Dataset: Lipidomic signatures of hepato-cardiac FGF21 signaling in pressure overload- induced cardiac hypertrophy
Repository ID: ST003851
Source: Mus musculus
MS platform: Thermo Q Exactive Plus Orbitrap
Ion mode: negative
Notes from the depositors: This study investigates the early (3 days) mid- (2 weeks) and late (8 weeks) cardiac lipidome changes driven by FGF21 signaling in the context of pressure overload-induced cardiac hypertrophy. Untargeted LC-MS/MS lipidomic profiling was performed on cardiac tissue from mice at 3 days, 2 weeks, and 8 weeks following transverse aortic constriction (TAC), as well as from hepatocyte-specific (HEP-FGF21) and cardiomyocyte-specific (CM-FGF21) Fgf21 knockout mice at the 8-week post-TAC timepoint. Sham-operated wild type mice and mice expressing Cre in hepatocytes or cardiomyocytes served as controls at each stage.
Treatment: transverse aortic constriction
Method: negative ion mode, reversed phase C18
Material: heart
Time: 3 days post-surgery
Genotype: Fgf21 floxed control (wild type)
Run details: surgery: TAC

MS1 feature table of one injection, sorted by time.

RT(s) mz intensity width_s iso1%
978 175.865 8.9e4 5 -
978 753.020 8.8e4 6 -
978 240.871 8.0e4 10 -
978 337.030 7.7e4 61 -
978 401.006 7.5e4 12 -
978 176.825 7.1e4 7 -
978 419.033 7.0e4 53 -
978 196.901 6.5e4 14 -
978 238.870 6.1e4 8 -
979 220.872 2.2e5 9 -
979 217.900 2.2e5 9 -
979 341.858 2.1e5 8 -
979 342.856 2.0e5 9 -
979 174.828 1.6e5 9 -
979 162.841 1.5e5 9 -
979 236.817 1.4e5 10 -
979 235.820 1.4e5 9 -
979 183.897 1.3e5 8 -
979 173.868 1.2e5 8 -
979 261.914 1.2e5 8 -
979 340.860 1.2e5 9 -
979 332.827 1.0e5 9 -
979 174.826 1.0e5 8 -
979 322.798 9.3e4 8 -
979 156.897 8.9e4 8 -
979 331.829 8.0e4 7 -
979 162.913 7.9e4 9 -
979 287.904 7.3e4 49 -
979 169.830 6.9e4 7 -
979 188.997 6.4e4 86 -
979 359.846 5.8e4 10 -
979 156.980 1.9e5 164 -
979 191.856 1.9e5 9 -
979 275.166 8.3e4 6 -
979 164.888 7.5e4 9 -
979 294.950 6.3e4 9 -
979 353.025 6.2e4 106 -
979 333.826 6.0e4 6 -
980 159.978 1.4e5 93 -
980 314.766 8.6e4 7 -
980 166.834 6.3e4 8 -
980 157.049 6.2e4 37 -
980 229.901 6.2e4 8 -
980 251.885 5.9e4 7 -
980 239.092 5.9e4 34 -
981 162.892 1.0e5 45 -
981 190.887 6.9e4 13 -
981 229.861 6.4e4 8 -
981 701.496 2.0e5 3 67
981 976.835 2.0e5 4 84
982 714.501 7.3e4 6 58
982 1426.983 6.9e4 7 -
982 170.886 6.1e4 9 -
982 228.904 5.8e4 9 -
983 479.034 6.8e4 72 -
984 279.872 9.1e4 91 -
984 1002.851 8.5e4 3 60
984 1425.979 7.5e4 8 -
985 405.017 8.5e4 161 -
985 278.875 6.7e4 26 -
985 195.810 6.8e4 15 -
987 1456.027 1.6e5 12 95
987 192.988 8.6e4 199 -
987 186.998 7.4e4 201 -
988 483.046 5.9e4 74 -
989 1483.046 6.5e4 11 56
990 415.022 6.1e4 115 -
992 990.851 9.0e4 3 -
992 246.895 8.8e4 18 -
992 902.819 8.5e4 3 -
993 283.782 7.1e4 63 -
993 212.997 6.4e4 13 -
995 236.817 1.7e5 20 -
995 235.820 1.3e5 19 -
995 199.864 8.0e4 36 -
995 202.993 6.8e4 137 -
995 241.959 6.8e4 23 -
996 256.906 1.9e5 31 -
996 193.853 1.7e5 12 -
996 174.826 1.4e5 9 -
996 204.913 1.1e5 6 -
996 194.923 9.7e4 14 -
996 324.795 7.6e4 10 -
996 273.135 7.3e4 14 -
996 209.918 6.9e4 13 -
996 238.870 6.7e4 8 -
996 244.985 6.1e4 105 -
997 197.962 2.8e5 4 -
997 174.828 2.7e5 7 -
997 173.868 2.6e5 4 -
997 293.176 2.4e5 67 24
997 183.897 2.3e5 6 -
997 198.941 2.3e5 158 -
997 242.176 2.0e5 6 -
997 340.860 1.9e5 6 -
997 187.097 1.8e5 8 -
997 206.942 1.8e5 8 -
997 162.841 1.7e5 8 -
997 261.914 1.7e5 6 -
997 191.856 1.7e5 12 -
997 175.865 1.6e5 4 -
997 213.910 1.5e5 30 -
997 275.166 1.4e5 4 -
997 332.827 1.3e5 8 -
997 201.112 1.3e5 8 -
997 331.829 1.3e5 6 -
997 169.830 1.2e5 4 -
997 723.480 1.2e5 4 124
997 159.065 1.2e5 12 -
997 176.825 1.1e5 6 -
997 343.853 1.0e5 7 -
997 243.160 1.0e5 6 -
997 383.016 9.5e4 36 -
997 244.917 9.1e4 21 -
997 186.846 9.1e4 5 -
997 189.007 9.0e4 9 -
997 156.894 8.2e4 8 -
997 323.885 8.0e4 6 -
997 228.904 8.0e4 13 -
997 202.858 7.8e4 9 -
997 160.891 7.7e4 28 -
997 229.901 7.7e4 7 -
997 397.890 7.6e4 3 -
997 223.984 7.5e4 4 -
997 346.879 7.4e4 4 -
997 437.023 7.1e4 86 -
997 257.103 6.7e4 7 -
997 185.894 6.6e4 5 -
997 237.871 6.5e4 9 -
997 166.834 6.2e4 8 -
997 217.108 6.2e4 13 -
997 537.018 6.1e4 123 -
997 229.144 5.9e4 17 -
997 561.037 5.8e4 99 -
998 201.940 2.7e5 14 -
998 164.838 1.8e5 11 -
998 203.940 1.4e5 22 -
998 215.092 1.4e5 9 -
998 156.897 1.3e5 7 -
998 322.798 1.3e5 6 -
998 241.856 1.1e5 12 -
998 173.081 1.1e5 12 -
998 227.907 9.1e4 21 -
998 245.103 8.5e4 21 -
998 359.846 8.3e4 12 -
998 351.009 8.0e4 43 -
998 329.902 7.8e4 6 -
998 333.825 6.7e4 9 -
998 158.894 6.3e4 4 -
998 199.097 6.3e4 19 -
998 615.046 6.3e4 35 -
998 229.108 6.2e4 28 -
998 319.002 6.2e4 13 -
998 271.119 6.0e4 4 -
999 231.801 1.2e5 18 -
999 251.885 9.2e4 5 -
999 240.871 8.6e4 11 -
999 455.014 7.3e4 96 -
999 159.893 6.9e4 17 -
999 358.848 6.3e4 38 -
999 217.900 2.8e5 21 -
999 183.926 2.1e5 15 -
999 326.889 7.5e4 25 -
999 505.011 6.4e4 59 -
999 543.047 6.1e4 52 -
1001 307.904 8.1e4 9 -
1001 259.001 1.1e5 143 -
1001 301.956 6.5e4 41 -
1001 1432.025 6.3e4 7 63
1002 224.881 1.1e5 7 -
1002 236.841 6.5e4 36 -
1002 529.031 6.5e4 128 -
1003 215.845 1.9e5 56 -
1003 229.804 1.7e5 21 -
1003 341.940 1.3e5 9 -
1003 226.994 9.8e4 156 -
1003 201.847 8.6e4 24 -
1003 340.887 7.7e4 22 -
1003 340.787 5.8e4 50 -
1003 287.847 1.5e5 15 -
1003 280.914 1.3e5 9 -
1003 1004.867 1.3e5 3 -
1003 190.848 6.4e4 15 -
1003 185.923 6.3e4 34 -
1004 356.915 8.3e4 33 -
1004 211.819 7.2e4 30 -
1004 333.019 5.9e4 93 -
1004 341.885 1.8e5 43 -
1004 289.844 1.0e5 18 -
1005 185.910 1.5e5 14 -
1005 402.881 7.1e4 42 -
1005 465.018 6.6e4 85 -
1005 350.989 6.4e4 129 -
1005 262.995 5.9e4 75 -
1008 373.011 1.1e5 69 -
1009 449.023 5.9e4 37 -
1010 401.881 2.1e5 21 -
1011 230.988 5.8e4 82 -
1012 221.829 1.2e5 77 -
1012 904.835 9.2e4 4 -
1014 930.851 8.8e4 3 73
1014 222.840 1.4e5 14 -
1014 295.895 9.8e4 15 -
1014 341.785 8.7e4 31 -
1014 314.861 7.5e4 13 -
1015 322.798 1.1e5 7 -
1015 256.833 6.8e4 11 -
1015 300.784 6.2e4 10 -
1015 359.846 6.1e4 11 -
1015 483.009 6.0e4 60 -
1016 314.766 2.2e5 8 -
1016 226.909 1.8e5 10 -
1016 261.914 1.8e5 6 -
1016 187.097 1.6e5 7 -
1016 340.860 1.4e5 6 -
1016 174.826 1.3e5 7 -
1016 332.827 1.2e5 6 -
1016 156.897 1.2e5 6 -
1016 175.865 1.2e5 5 -
1016 201.847 1.1e5 11 -
1016 331.829 1.1e5 6 -
1016 173.044 1.0e5 6 -
1016 324.795 9.0e4 4 -
1016 323.885 8.1e4 5 -
1016 270.873 7.7e4 8 -
1016 215.128 7.6e4 8 -
1016 723.480 7.4e4 3 106
1016 329.902 7.2e4 7 -
1016 185.894 7.2e4 5 -
1016 209.918 7.1e4 8 -
1016 229.901 6.5e4 6 -
1016 348.819 6.5e4 13 -
1016 316.763 6.5e4 11 -
1016 157.049 6.0e4 45 -
1016 191.945 6.0e4 6 -
1016 547.021 6.0e4 158 -
1016 321.800 5.8e4 5 -
1016 333.825 5.8e4 6 -
1017 342.856 2.5e5 6 -
1017 174.828 2.3e5 6 -
1017 162.841 2.2e5 6 -
1017 312.769 2.2e5 8 -
1017 209.822 2.2e5 35 -
1017 341.858 2.2e5 6 -
1017 241.856 2.1e5 6 -
1017 191.856 1.9e5 8 -
1017 183.897 1.9e5 5 -
1017 164.838 1.8e5 6 -
1017 173.868 1.6e5 5 -
1017 193.853 1.5e5 7 -
1017 275.166 1.3e5 4 -
1017 294.951 1.3e5 8 -
1017 213.865 1.2e5 8 -
1017 243.853 1.1e5 6 -
1017 200.887 1.1e5 6 -
1017 210.916 1.0e5 34 -
1017 673.482 9.5e4 96 48
1017 251.885 9.4e4 6 -
1017 338.790 8.5e4 35 -
1017 182.918 8.1e4 10 -
1017 169.830 7.7e4 7 -
1017 349.817 7.6e4 31 -
1017 166.834 7.5e4 8 -
1017 237.871 7.1e4 6 -
1017 186.846 7.0e4 5 -
1017 391.002 6.8e4 49 -
1017 447.027 6.4e4 25 -
1017 319.873 6.3e4 6 -
1017 248.849 6.2e4 7 -
1017 229.144 6.0e4 10 -
1017 244.953 1.4e5 9 -
1017 226.825 1.2e5 9 -
1017 355.020 1.1e5 190 -
1017 206.972 8.1e4 13 -
1017 242.906 7.6e4 12 -
1017 369.000 7.4e4 56 -
1017 276.992 7.3e4 111 -
1017 339.009 7.2e4 21 -
1017 166.835 6.8e4 9 -
1017 515.051 6.8e4 26 -
1018 268.876 1.8e5 8 -
1018 183.916 9.6e4 8 -
1018 229.009 6.5e4 122 -
1018 241.959 5.9e4 14 -
1019 276.923 7.1e4 56 -
1019 341.940 1.3e5 11 -
1019 339.788 1.3e5 38 -
1019 157.900 1.1e5 49 -
1019 338.946 9.0e4 11 -
1020 220.832 9.4e4 77 -
1021 421.012 5.9e4 21 -
1021 277.875 2.5e5 103 -
1021 247.899 7.1e4 8 -
1023 367.020 5.8e4 27 -
1025 218.988 1.2e5 48 -
1029 402.881 7.9e4 26 -
1030 389.006 6.5e4 16 -
1032 932.867 1.3e5 3 52
1032 268.986 7.5e4 129 -
1032 958.881 6.0e4 4 -
1034 246.895 1.5e5 10 -
1035 217.900 2.7e5 7 -
1035 218.877 2.6e5 7 -
1035 220.872 2.3e5 6 -
1035 183.926 1.7e5 5 -
1035 280.914 1.5e5 6 -
1035 164.838 1.3e5 5 -
1035 222.840 1.3e5 6 -
1035 162.841 1.2e5 7 -
1035 249.892 1.1e5 13 -
1035 316.863 1.0e5 7 -
1035 294.951 9.9e4 5 -
1035 255.791 8.4e4 8 -
1035 201.847 8.4e4 7 -
1035 229.901 7.3e4 5 -
1035 356.915 6.9e4 6 -
1035 235.820 6.7e4 7 -
1036 253.794 1.2e5 7 -
1036 191.856 1.2e5 7 -
1036 244.953 1.2e5 7 -
1036 193.853 1.1e5 6 -
1036 213.865 1.1e5 6 -
1036 174.826 9.0e4 5 -
1036 241.856 8.5e4 5 -
1036 197.962 8.4e4 5 -
1036 183.897 7.5e4 7 -
1036 369.000 7.4e4 23 -
1036 261.914 6.8e4 6 -
1036 338.946 6.1e4 6 -
1037 294.897 1.4e5 9 -
1037 236.817 9.6e4 7 -
1037 197.906 6.0e4 8 -
1037 340.860 5.9e4 7 -
1038 218.988 1.3e5 19 -
1038 323.014 8.3e4 93 -
1039 200.850 6.0e4 28 -
1039 397.011 5.9e4 54 -
1041 353.005 6.6e4 9 -
1053 218.877 1.6e5 8 -
1053 217.900 1.2e5 7 -
1053 164.838 7.8e4 7 -
1054 193.853 8.7e4 7 -
1055 519.027 6.0e4 17 -
1058 204.913 6.7e4 14 -
1061 218.988 1.1e5 12 -
1065 218.988 1.1e5 6 -
1067 246.895 8.8e4 19 -
1067 164.838 5.9e4 8 -
1068 219.875 2.2e5 25 -
1068 164.838 5.8e4 3 -
1071 286.011 9.0e4 5 -
1071 204.913 8.4e4 9 -
1071 288.008 6.4e4 5 -
1075 218.988 1.2e5 53 -
1076 162.998 6.9e4 111 -
1090 1190.064 8.4e4 3 112
1090 443.824 6.0e4 98 -
1092 164.838 6.1e4 8 -
1095 323.812 6.3e4 39 -
1095 332.999 6.6e4 175 -
1100 319.818 1.8e5 56 -
1105 263.772 1.2e5 51 -
1105 459.328 8.6e4 79 -
1105 164.838 8.1e4 13 -
1106 198.808 6.0e4 49 -
1107 261.775 1.1e5 56 -
1107 162.841 1.1e5 35 -
1107 255.822 6.9e4 31 -
1107 321.815 1.8e5 57 16
1107 581.527 1.1e5 71 -
1107 257.819 6.3e4 49 -
1108 286.011 7.8e4 4 -
1109 160.841 7.1e4 47 -
1111 505.333 8.5e4 66 -
1111 379.269 7.1e4 112 -
1114 201.801 2.5e5 49 -
1114 162.838 6.2e4 55 -
1116 1326.188 2.0e5 3 94
1116 633.559 6.3e4 54 -
1117 609.558 9.2e4 65 -
1117 297.153 1.8e5 65 -
1117 340.204 6.8e4 53 -
1118 164.838 9.4e4 7 -
1118 325.181 7.1e4 59 -
1120 312.173 9.1e4 89 -
1120 265.148 7.5e4 63 -
1121 207.138 1.3e5 120 -
1123 193.815 1.1e5 50 -
1123 164.838 8.6e4 4 -
1124 155.864 2.1e5 47 -
1124 326.188 1.2e5 63 -
1125 177.859 5.9e4 27 -
1125 311.164 7.8e4 50 -
1126 218.988 9.0e4 11 -
1127 180.859 6.7e4 47 -
1137 173.044 1.0e5 11 -
1138 187.941 1.8e5 12 -
1138 422.328 1.6e5 4 20
1138 450.360 8.5e4 3 -
1138 259.119 7.1e4 9 -
